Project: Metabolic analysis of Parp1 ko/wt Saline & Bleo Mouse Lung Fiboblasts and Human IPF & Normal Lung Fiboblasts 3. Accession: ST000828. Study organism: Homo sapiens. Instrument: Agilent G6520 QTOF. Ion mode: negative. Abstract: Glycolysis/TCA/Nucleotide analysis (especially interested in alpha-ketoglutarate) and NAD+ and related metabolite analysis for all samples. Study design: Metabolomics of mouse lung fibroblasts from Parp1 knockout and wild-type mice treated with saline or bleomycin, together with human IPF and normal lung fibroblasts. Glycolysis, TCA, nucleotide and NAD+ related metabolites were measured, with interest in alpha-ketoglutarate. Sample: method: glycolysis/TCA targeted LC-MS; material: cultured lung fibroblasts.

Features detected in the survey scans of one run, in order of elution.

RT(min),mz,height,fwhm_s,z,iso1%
17.16,142.019,7.5e2,38,-,-
17.18,522.040,1.8e3,12,1,33
17.18,701.988,1.6e3,21,-,-
17.18,707.001,1.4e3,4,-,-
17.18,664.115,1.2e3,13,-,-
17.18,359.118,1.0e3,17,-,-
17.18,166.016,8.5e2,10,-,-
17.18,719.961,7.3e2,21,-,-
17.20,535.039,1.2e3,12,-,-
17.20,359.123,1.1e3,9,-,-
17.20,662.960,8.9e2,12,-,-
17.20,122.026,8.1e2,14,-,-
17.21,676.934,1.5e3,9,-,-
17.21,447.059,1.1e3,11,-,-
17.21,1031.028,9.8e2,7,-,-
17.21,270.935,8.1e2,18,-,-
17.21,678.932,7.8e2,14,-,-
17.21,145.013,7.8e2,47,-,-
17.21,640.955,7.2e2,13,-,-
17.23,660.961,1.5e3,14,-,-
17.23,427.077,1.2e3,8,-,-
17.23,272.085,1.1e3,25,-,-
17.23,132.937,1.1e3,68,-,-
17.23,934.087,7.6e2,7,-,-
17.25,173.004,2.7e3,47,-,-
17.25,463.034,1.8e3,11,-,-
17.25,669.104,1.7e3,9,-,-
17.25,249.031,1.3e3,7,-,-
17.25,950.064,1.2e3,10,-,-
17.25,972.044,9.3e2,8,-,-
17.25,806.233,9.1e2,5,-,-
17.25,988.021,8.7e2,9,-,-
17.26,424.031,2.7e3,16,-,-
17.26,426.077,1.7e3,15,-,-
17.26,501.997,8.4e2,7,-,-
17.26,772.142,7.0e2,9,-,-
17.28,516.052,1.7e3,13,1,26
17.28,196.060,1.3e3,10,-,-
17.28,479.939,1.1e3,12,-,-
17.28,789.031,9.5e2,10,-,-
17.28,337.053,9.0e2,11,-,-
17.28,130.087,7.7e2,39,-,-
17.28,583.057,7.6e2,13,-,-
17.30,368.036,3.2e3,11,1,15
17.30,428.057,2.4e3,13,-,-
17.30,134.046,2.2e3,15,-,-
17.30,715.097,2.0e3,9,1,31
17.30,1031.013,1.3e3,238,-,-
17.30,493.920,1.0e3,10,-,-
17.30,274.050,8.0e2,12,-,-
17.30,495.921,7.9e2,11,-,-
17.30,805.000,7.8e2,11,-,-
17.30,554.011,7.1e2,13,-,-
17.30,386.013,7.0e2,6,-,-
17.31,477.945,1.3e3,12,-,-
17.31,297.067,1.1e3,12,-,-
17.31,457.943,9.2e2,4,-,-
17.31,112.984,7.4e2,6,-,-
17.31,226.996,7.3e2,9,-,-
17.31,338.063,7.0e2,17,-,-
17.33,708.044,2.2e3,9,1,40
17.33,210.999,1.8e3,18,-,-
17.33,210.925,1.1e3,22,-,-
17.33,622.147,1.1e3,11,-,-
17.33,119.135,1.0e3,15,-,-
17.33,441.974,8.6e2,12,-,-
17.35,360.983,2.8e3,10,-,-
17.35,165.019,2.8e3,12,-,-
17.35,380.987,2.0e3,13,-,-
17.35,345.011,1.9e3,11,-,-
17.35,418.941,1.0e3,7,-,-
17.35,280.022,1.0e3,10,-,-
17.35,382.985,9.2e2,12,-,-
17.35,685.011,7.5e2,11,-,-
17.35,781.979,7.2e2,5,-,-
17.36,396.960,2.5e3,10,-,-
17.36,398.956,1.5e3,10,-,-
17.36,313.043,1.5e3,13,-,-
17.36,983.993,1.1e3,11,-,-
17.36,173.960,8.4e2,9,-,-
17.36,434.913,7.8e2,11,-,-
17.36,405.027,7.2e2,7,-,-
17.38,401.003,1.5e3,18,-,-
17.38,647.064,1.0e3,10,-,-
17.40,481.986,3.1e3,9,-,-
17.40,458.959,1.9e3,11,-,-
17.40,466.011,1.9e3,13,-,-
17.40,442.987,1.4e3,10,-,-
17.41,249.036,1.5e3,16,-,-
17.41,208.934,1.5e3,22,-,-
17.41,235.177,9.2e2,24,-,-
17.43,116.969,1.3e3,26,-,-
17.43,132.939,1.1e3,22,-,-
17.45,348.064,1.3e3,4,-,-
17.45,285.100,1.2e3,51,-,-
17.45,94.980,9.9e2,24,-,-
17.46,579.963,9.6e2,11,-,-
17.46,394.953,7.2e2,10,-,-
17.48,136.933,1.1e3,30,-,-
17.48,556.934,8.8e2,12,-,-
17.48,176.045,8.4e2,13,-,-
17.48,208.071,7.1e2,38,-,-
17.50,112.936,1.1e3,8,-,-
17.50,346.801,9.4e2,18,-,-
17.50,419.996,8.1e2,5,-,-
17.51,370.833,8.9e2,8,-,-
17.53,324.943,7.3e2,13,-,-
17.55,191.019,1.6e3,21,-,-
17.55,171.103,1.1e3,7,-,-
17.56,338.990,1.1e3,20,-,-
17.58,292.873,1.0e3,12,-,-
17.58,306.832,7.6e2,7,-,-
17.58,324.947,7.1e2,7,-,-
17.60,296.872,1.0e3,6,-,-
17.60,292.869,9.8e2,12,-,-
17.60,171.134,9.5e2,20,-,-
17.60,256.896,8.7e2,16,-,-
17.60,602.737,8.6e2,6,-,-
17.61,476.073,1.2e3,22,-,-
17.61,290.868,1.1e3,13,-,-
17.63,312.885,1.9e3,21,-,-
17.63,274.875,1.5e3,23,-,-
17.63,607.075,7.9e2,24,-,-
17.65,428.849,2.1e3,7,-,-
17.65,452.812,1.1e3,19,-,-
17.65,354.860,1.0e3,15,-,-
17.66,175.946,1.7e3,33,-,-
17.66,336.886,1.6e3,20,-,-
17.66,472.816,1.4e3,24,-,-
17.66,305.041,1.2e3,21,-,-
17.66,356.997,8.9e2,19,-,-
17.66,294.881,8.8e2,15,-,-
17.66,508.762,7.8e2,27,-,-
17.68,78.959,2.6e3,37,-,-
17.68,586.767,1.7e3,25,-,-
17.68,334.863,1.5e3,22,-,-
17.68,984.004,9.2e2,25,-,-
17.68,412.823,9.1e2,16,-,-
17.68,570.790,8.8e2,25,-,-
17.68,356.851,7.9e2,19,-,-
17.70,236.902,3.1e3,23,-,-
17.70,428.852,2.4e3,4,-,-
17.70,488.791,2.1e3,22,-,-
17.70,156.932,2.1e3,36,-,-
17.70,196.914,1.2e3,9,-,-
17.70,608.745,1.0e3,22,-,-
17.70,421.005,7.5e2,12,-,-
17.71,374.842,1.1e3,18,-,-
17.71,722.699,9.3e2,21,-,-
17.71,572.760,7.9e2,21,-,-
17.73,450.835,3.1e3,23,-,-
17.73,272.869,2.1e3,21,-,-
17.73,370.838,1.3e3,15,-,-
17.73,492.790,1.0e3,23,-,-
17.73,290.865,9.7e2,7,-,-
17.73,434.846,8.2e2,10,-,-
17.75,254.913,2.7e3,22,-,-
17.75,178.972,2.2e3,29,-,-
17.75,132.942,9.9e2,6,-,-
17.75,266.965,9.0e2,18,-,-
17.75,392.841,7.8e2,7,-,-
17.76,252.922,2.1e3,24,-,-
17.76,564.785,1.7e3,19,-,-
17.76,178.884,1.6e3,19,-,-
17.76,336.883,1.4e3,19,-,-
17.76,196.894,1.3e3,7,-,-
17.76,624.719,1.2e3,20,-,-
17.76,294.887,1.1e3,11,-,-
17.76,296.876,1.1e3,13,-,-
17.78,548.810,1.2e3,23,-,-
17.78,412.876,1.1e3,16,-,-
17.78,354.854,9.4e2,14,-,-
17.78,684.733,8.5e2,23,-,-
17.78,158.926,7.6e2,12,-,-
17.80,426.790,1.3e3,31,-,-
17.80,602.742,1.3e3,19,-,-
17.81,214.891,3.0e3,13,-,-
17.81,372.837,1.5e3,28,-,-
17.81,350.832,1.5e3,25,-,-
17.81,292.869,1.2e3,16,-,-
17.83,306.836,1.2e3,23,-,-
17.83,214.934,1.1e3,16,-,-
17.83,700.712,7.8e2,10,-,-
17.85,332.875,1.2e3,22,-,-
17.85,196.932,9.5e2,7,-,-
17.85,444.762,7.9e2,19,-,-
17.85,490.783,7.6e2,24,-,-
17.85,559.065,7.5e2,34,-,-
17.86,504.765,1.7e3,24,-,-
17.86,588.742,8.6e2,16,-,-
17.88,410.811,8.3e2,4,-,-
17.88,640.698,7.5e2,24,-,-
17.88,468.803,7.2e2,23,-,-
17.90,272.869,2.3e3,13,-,-
17.90,755.983,1.1e3,44,-,-
17.90,370.832,1.1e3,13,-,-
17.90,442.764,9.3e2,32,-,-
17.90,386.032,8.7e2,13,-,-
17.91,172.898,1.8e3,39,-,-
17.91,706.993,1.4e3,54,-,-
17.93,435.116,2.7e3,13,-,-
17.93,236.022,1.7e3,9,-,-
17.93,807.990,1.5e3,33,-,-
17.93,308.832,7.8e2,12,-,-
17.95,173.003,2.1e3,16,-,-
17.95,304.064,1.8e3,11,-,-
17.95,346.800,1.0e3,17,-,-
17.95,589.073,9.4e2,11,-,-
17.96,604.067,2.6e3,11,1,18
17.96,657.301,1.3e3,11,-,-
17.96,842.414,9.6e2,11,1,45
17.96,286.837,8.6e2,26,-,-
17.96,825.735,7.0e2,13,-,-
18.00,727.992,2.8e3,176,-,-
18.00,588.073,2.5e3,14,-,-
18.00,992.086,1.8e3,16,-,-
18.00,991.086,1.4e3,15,-,-
18.00,856.979,8.4e2,35,-,-
18.00,920.961,7.8e2,7,-,-
18.00,724.319,7.4e2,13,-,-
18.01,991.888,2.5e3,16,-,-
18.01,883.005,1.3e3,11,1,59
18.01,826.571,9.7e2,7,-,-
18.01,998.881,8.6e2,12,-,-
18.01,867.023,7.3e2,13,1,62
18.01,832.571,7.1e2,9,-,-
18.03,747.074,3.0e3,15,1,27
18.03,769.055,2.6e3,13,-,-
18.03,826.067,1.8e3,10,3,81
18.03,601.321,1.4e3,15,-,-
18.03,587.304,1.2e3,13,1,41
18.03,999.479,1.1e3,11,-,-
18.03,992.275,1.0e3,14,-,-
18.03,143.109,8.9e2,14,-,-
18.03,999.668,8.5e2,7,-,-
18.03,171.135,8.3e2,9,-,-
18.03,809.006,8.1e2,15,-,-
18.05,822.985,1.7e3,16,1,42
18.05,825.909,1.2e3,15,3,135
18.05,338.047,1.1e3,16,-,-
18.05,959.965,9.3e2,5,-,-
18.05,860.936,9.2e2,15,-,-
18.05,308.077,7.6e2,5,-,-
18.05,306.844,7.5e2,5,-,-
18.05,707.912,7.1e2,10,-,-
18.06,991.285,2.6e3,15,-,-
18.06,999.268,1.2e3,16,-,-
18.06,306.568,1.0e3,14,-,-
18.06,316.059,9.4e2,14,-,-
18.06,809.017,7.3e2,16,-,-
18.06,132.899,7.1e2,10,-,-
18.08,710.035,1.3e3,11,-,-
18.08,135.894,1.2e3,21,-,-
18.08,782.971,1.1e3,18,-,-
18.08,116.927,9.6e2,17,-,-
18.08,770.057,9.5e2,14,-,-
18.08,254.957,7.9e2,22,-,-
18.10,272.088,3.0e3,19,1,22
18.10,844.974,1.6e3,9,-,-
18.10,655.106,1.2e3,13,-,-
18.10,653.095,1.1e3,8,-,-
18.10,193.051,8.0e2,13,-,-
18.10,766.995,7.4e2,13,-,-
18.11,136.932,1.3e3,25,-,-
18.11,324.044,1.3e3,18,-,-
18.11,711.032,1.2e3,14,-,-
18.11,708.211,7.2e2,10,-,-
18.13,693.063,1.5e3,14,-,-
18.13,999.075,1.2e3,13,-,-
18.13,325.028,8.8e2,17,-,-
18.13,487.283,7.9e2,11,-,-
18.15,652.100,2.0e3,15,-,-
18.16,706.999,1.3e3,8,-,-
18.16,800.943,7.3e2,17,-,-
18.18,798.943,1.2e3,11,-,-
18.18,711.040,1.2e3,7,-,-
18.18,344.030,1.1e3,27,-,-
18.18,261.057,1.1e3,18,-,-
18.18,1012.154,8.5e2,11,-,-
18.18,308.073,7.4e2,10,-,-
18.20,270.936,1.2e3,12,-,-
18.20,155.945,7.3e2,20,-,-
18.23,176.983,1.7e3,35,-,-
18.25,420.007,1.7e3,13,-,-
18.25,274.052,8.8e2,22,-,-
18.25,482.007,8.2e2,12,-,-
18.25,156.939,7.9e2,24,-,-
18.26,457.964,1.5e3,12,-,-
18.26,763.060,1.5e3,10,1,38
18.26,725.100,1.3e3,10,1,28
18.26,440.023,1.1e3,10,-,-
18.26,422.002,1.0e3,13,-,-
18.26,475.934,1.0e3,15,-,-
18.26,135.896,9.4e2,12,-,-
18.26,226.997,8.1e2,10,-,-
18.28,497.981,1.8e3,14,-,-
18.30,384.031,3.0e3,13,1,17
18.30,473.937,1.8e3,14,-,-
18.30,346.053,1.1e3,17,-,-
18.30,509.914,1.1e3,15,-,-
18.31,261.060,1.2e3,38,-,-
18.31,192.903,9.5e2,8,-,-
18.31,193.054,9.1e2,14,-,-
18.33,470.254,1.1e3,55,1,43
18.33,511.908,1.0e3,13,-,-
18.33,421.996,9.8e2,13,-,-
18.33,114.926,7.9e2,38,-,-
18.35,241.217,1.3e3,139,-,-
18.35,248.045,9.2e2,25,-,-
18.36,229.015,1.6e3,10,-,-
18.38,232.921,3.0e3,24,-,-
18.38,142.018,8.6e2,21,-,-
18.38,272.868,7.9e2,16,-,-
18.40,274.050,9.8e2,35,-,-
18.41,230.913,1.5e3,18,-,-
18.41,248.883,9.2e2,4,-,-
18.41,115.078,8.1e2,6,-,-
18.41,121.030,7.7e2,66,-,-
18.43,325.020,9.0e2,18,-,-
18.45,210.922,1.8e3,32,-,-
18.45,173.957,1.6e3,30,-,-
18.45,959.977,1.2e3,57,-,-
18.45,285.099,1.2e3,72,-,-
18.45,227.200,1.0e3,30,-,-
18.45,306.850,7.6e2,24,-,-
18.45,132.868,7.5e2,19,-,-
18.46,92.927,9.6e2,30,-,-
18.46,330.896,7.5e2,6,-,-
18.48,96.969,7.7e2,55,-,-
18.50,343.074,2.3e3,6,-,-
18.50,142.998,8.0e2,10,-,-
18.51,984.005,1.5e3,15,-,-
18.51,259.019,1.2e3,6,-,-
18.51,171.137,8.4e2,48,-,-
18.53,807.988,2.6e3,14,-,-
18.53,896.012,2.0e3,7,-,-
18.53,691.976,1.8e3,30,-,-
18.53,116.969,1.5e3,177,-,-
18.53,827.986,1.5e3,14,-,-
18.53,1176.236,1.5e3,4,1,33
18.53,581.957,1.1e3,5,-,-
18.53,940.000,9.7e2,6,-,-
18.53,143.105,8.3e2,10,-,-
18.55,343.071,3.1e3,19,-,-
18.56,289.070,1.0e3,10,-,-
18.56,284.264,9.2e2,10,-,-
18.56,344.061,8.0e2,7,-,-
18.56,327.017,7.3e2,21,-,-
18.58,281.248,8.4e2,64,-,-
18.60,518.886,1.1e3,21,-,-
18.60,466.994,1.0e3,15,-,-
18.61,482.968,2.4e3,16,1,21
18.61,346.057,7.3e2,12,-,-
18.63,404.996,2.8e3,17,-,-
18.63,445.011,2.1e3,16,-,-
18.63,444.951,1.9e3,17,-,-
18.63,210.999,1.4e3,17,-,-
18.63,1119.048,7.5e2,10,-,-
18.63,830.955,7.1e2,8,-,-
18.65,135.031,2.1e3,21,-,-
18.65,717.067,1.7e3,10,1,25
18.65,267.072,1.3e3,15,-,-
18.65,261.056,1.2e3,30,-,-
18.65,844.926,1.2e3,14,1,24
18.65,520.918,9.5e2,19,-,-
18.65,1119.039,7.7e2,8,-,-
18.66,770.995,2.6e3,12,1,23
18.66,532.858,1.6e3,17,-,-
18.66,808.963,1.6e3,10,1,26
18.66,755.024,1.3e3,13,-,-
18.66,828.963,1.1e3,13,-,-
18.66,856.977,8.7e2,72,-,-
18.66,756.000,8.6e2,8,-,-
18.66,480.908,7.4e2,16,-,-
18.68,460.923,3.1e3,19,1,15
18.68,406.991,2.0e3,18,-,-
18.68,534.856,1.5e3,18,-,-
18.68,496.890,1.4e3,21,-,-
18.68,390.960,1.3e3,17,-,-
18.68,516.884,1.3e3,18,-,-
18.68,792.985,1.1e3,14,-,-
18.68,370.021,9.3e2,15,-,-
18.68,791.001,8.2e2,10,-,-
18.70,459.930,1.0e3,16,-,-
18.71,173.007,2.7e3,8,-,-
18.71,425.014,2.2e3,17,-,-
18.71,983.997,1.1e3,14,-,-
18.71,284.268,1.1e3,11,-,-
18.71,1005.969,9.7e2,176,-,-
18.71,273.031,7.0e2,8,-,-
18.75,487.285,1.1e3,55,-,-
18.75,494.903,8.2e2,15,-,-
18.76,173.003,3.2e3,23,-,-
18.76,229.011,1.5e3,25,-,-
18.76,248.045,8.9e2,11,-,-
18.76,344.030,7.8e2,13,-,-
18.78,843.383,2.6e3,15,-,-
18.78,330.895,7.0e2,15,-,-
18.80,275.016,1.2e3,13,-,-
18.80,325.018,8.9e2,24,-,-
